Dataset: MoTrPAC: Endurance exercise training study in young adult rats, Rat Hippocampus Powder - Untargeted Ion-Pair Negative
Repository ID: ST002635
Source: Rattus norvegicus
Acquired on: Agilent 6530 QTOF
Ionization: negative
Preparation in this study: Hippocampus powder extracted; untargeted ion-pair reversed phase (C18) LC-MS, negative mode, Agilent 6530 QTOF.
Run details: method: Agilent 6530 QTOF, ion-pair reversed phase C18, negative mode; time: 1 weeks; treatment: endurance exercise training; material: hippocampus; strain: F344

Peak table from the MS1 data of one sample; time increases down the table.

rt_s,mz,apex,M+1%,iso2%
255,1053.030,1.2e3,-,-
255,113.927,1.2e3,-,-
256,125.966,3.9e3,-,-
256,144.976,1.4e3,-,-
256,309.032,1.1e3,-,-
257,100.933,3.8e3,-,-
257,318.987,1.5e3,-,-
257,442.070,1.1e3,-,-
257,636.967,1.0e3,-,-
258,133.924,1.3e3,-,-
258,169.955,1.2e3,-,-
259,622.001,2.0e3,28,-
259,658.946,9.6e2,-,-
261,303.017,1.0e3,-,-
267,498.173,1.7e3,31,-
270,365.135,1.2e3,-,-
271,216.854,1.0e3,-,-
277,165.007,9.3e2,-,-
278,199.851,1.3e3,-,-
281,1038.931,1.2e3,-,-
283,102.976,2.2e3,-,-
285,1079.941,1.9e3,-,-
291,217.003,1.1e3,-,-
295,429.950,1.0e3,-,-
296,428.026,4.0e3,21,-
296,997.187,1.7e3,35,-
296,601.039,1.2e3,-,-
296,585.072,9.3e2,-,-
297,645.089,1.7e3,-,-
297,660.054,1.5e3,-,-
297,634.153,1.1e3,-,-
297,627.017,1.1e3,-,-
297,141.017,9.1e2,-,-
298,975.207,2.4e3,38,-
299,569.104,2.9e3,32,-
300,118.925,1.4e3,-,-
300,603.041,1.1e3,-,-
301,1080.942,9.5e2,-,-
302,234.976,9.9e2,-,-
303,159.941,1.1e3,-,-
304,529.925,1.4e3,-,-
306,134.895,1.3e3,-,-
313,130.945,2.0e3,-,-
315,1051.948,1.2e3,-,-
316,446.056,1.9e3,-,-
316,544.979,1.7e3,44,-
316,580.973,9.3e2,-,-
317,467.036,2.0e3,-,-
317,557.986,1.3e3,-,-
317,913.097,1.1e3,-,-
318,593.953,1.0e3,-,-
318,558.991,1.0e3,-,-
319,891.113,3.3e3,32,-
319,779.118,1.8e3,-,-
320,333.059,1.6e3,-,-
320,543.021,1.3e3,-,-
322,704.101,9.2e2,-,-
323,135.030,1.6e3,-,-
324,687.075,9.3e2,-,-
330,569.066,2.0e3,-,-
330,843.109,1.9e3,-,-
330,201.958,1.1e3,-,-
331,599.995,1.3e3,-,-
333,517.974,9.2e2,-,-
335,598.945,9.7e2,-,-
338,597.946,1.0e3,-,-
338,595.942,9.6e2,-,-
339,533.186,3.6e3,29,-
339,189.003,2.6e3,-,-
339,628.881,1.3e3,-,-
339,721.962,1.3e3,-,-
339,794.959,1.0e3,-,-
339,722.966,9.6e2,-,-
340,511.028,3.9e3,23,-
340,596.943,2.7e3,42,-
340,895.980,2.4e3,40,43
340,401.952,1.5e3,-,-
340,99.009,1.3e3,-,-
340,826.899,1.0e3,-,-
340,1109.308,9.1e2,60,-
341,134.047,3.3e3,-,-
341,435.958,2.2e3,-,-
341,586.098,2.1e3,-,-
341,266.090,1.8e3,-,-
341,380.030,1.6e3,-,-
341,59.014,1.6e3,-,-
341,587.104,1.6e3,-,-
341,422.927,1.6e3,-,-
341,112.989,1.5e3,-,-
341,142.999,1.5e3,-,-
341,723.979,1.3e3,57,-
341,929.985,9.6e2,-,-
342,632.911,1.4e3,-,-
342,417.948,1.1e3,-,-
342,575.968,9.3e2,-,-
343,630.901,1.2e3,-,-
343,828.920,1.0e3,-,-
343,830.928,9.2e2,-,-
345,645.122,1.9e3,-,-
345,647.136,1.4e3,34,-
347,805.987,3.6e3,-,-
347,961.989,3.4e3,44,-
347,1130.032,3.3e3,22,-
347,1094.010,3.1e3,-,-
347,119.036,1.3e3,-,-
347,1153.977,9.0e2,-,-
348,385.062,1.4e3,-,-
348,961.998,1.1e3,-,-
349,484.131,3.7e3,-,-
349,518.137,3.7e3,-,-
349,522.106,2.7e3,-,-
349,129.020,2.6e3,-,-
349,87.009,2.5e3,-,-
349,535.027,2.4e3,-,-
349,1135.335,1.7e3,65,46
349,506.113,1.4e3,-,-
350,367.052,2.9e3,-,-
350,863.150,2.2e3,-,-
351,421.075,2.1e3,-,-
351,57.036,1.1e3,-,-
351,383.047,1.0e3,-,-
352,504.052,2.7e3,-,-
352,396.001,2.0e3,-,-
352,564.777,1.4e3,-,-
352,831.938,1.2e3,-,-
353,1017.971,3.3e3,-,-
353,680.045,3.2e3,-,-
353,444.820,2.3e3,-,-
353,888.631,1.3e3,-,-
353,542.795,1.2e3,-,-
353,897.979,1.2e3,-,-
353,760.733,1.2e3,-,-
353,874.671,1.1e3,-,-
353,541.788,1.1e3,-,-
353,778.020,9.7e2,-,-
353,776.700,9.1e2,-,-
354,618.161,1.9e3,-,-
354,639.766,1.8e3,-,-
354,611.145,1.5e3,35,-
354,858.703,1.2e3,-,-
354,722.778,1.0e3,-,-
355,560.140,3.6e3,26,-
355,586.854,3.4e3,-,-
355,716.139,2.3e3,-,-
355,684.830,1.6e3,-,-
355,196.950,1.3e3,-,-
355,216.928,1.0e3,-,-
356,800.004,1.9e3,-,-
356,510.859,1.8e3,-,-
356,608.836,1.6e3,-,-
356,706.814,1.1e3,-,-
357,412.882,4.1e3,-,-
357,722.989,4.1e3,22,-
357,820.965,1.9e3,38,-
357,428.848,1.9e3,-,-
357,625.014,1.2e3,-,-
357,429.059,1.2e3,-,-
357,842.948,9.9e2,-,-
357,322.825,9.2e2,-,-
358,314.905,3.1e3,-,-
358,826.771,9.7e2,-,-
358,956.893,9.3e2,-,-
359,940.924,1.1e3,-,-
359,1054.868,9.6e2,-,-
360,388.065,1.1e3,-,-
361,728.795,2.6e3,-,-
361,974.648,9.3e2,-,-
362,630.818,3.7e3,-,-
363,532.840,4.2e3,-,-
363,956.678,1.6e3,-,-
363,137.892,9.6e2,-,-
363,1017.959,9.1e2,-,-
364,962.695,1.7e3,-,-
364,762.731,9.7e2,-,-
364,548.809,9.5e2,-,-
365,864.717,2.1e3,-,-
365,750.777,1.7e3,-,-
365,766.741,9.7e2,-,-
366,646.783,2.6e3,-,-
366,135.895,2.3e3,-,-
366,652.799,1.8e3,-,-
366,848.751,1.2e3,-,-
367,434.864,1.5e3,-,-
367,553.139,1.1e3,-,-
368,124.992,1.8e3,-,-
370,132.900,1.7e3,-,-
370,153.868,1.6e3,-,-
372,476.959,1.7e3,-,-
372,596.919,1.5e3,-,-
372,808.837,1.4e3,-,-
372,574.935,1.3e3,-,-
372,906.813,1.2e3,-,-
373,694.893,3.2e3,-,-
373,856.946,2.9e3,-,-
373,958.971,1.7e3,-,-
373,970.887,1.6e3,-,-
373,814.853,1.5e3,-,-
373,850.930,1.5e3,31,-
373,928.794,1.4e3,-,-
373,716.877,1.2e3,-,-
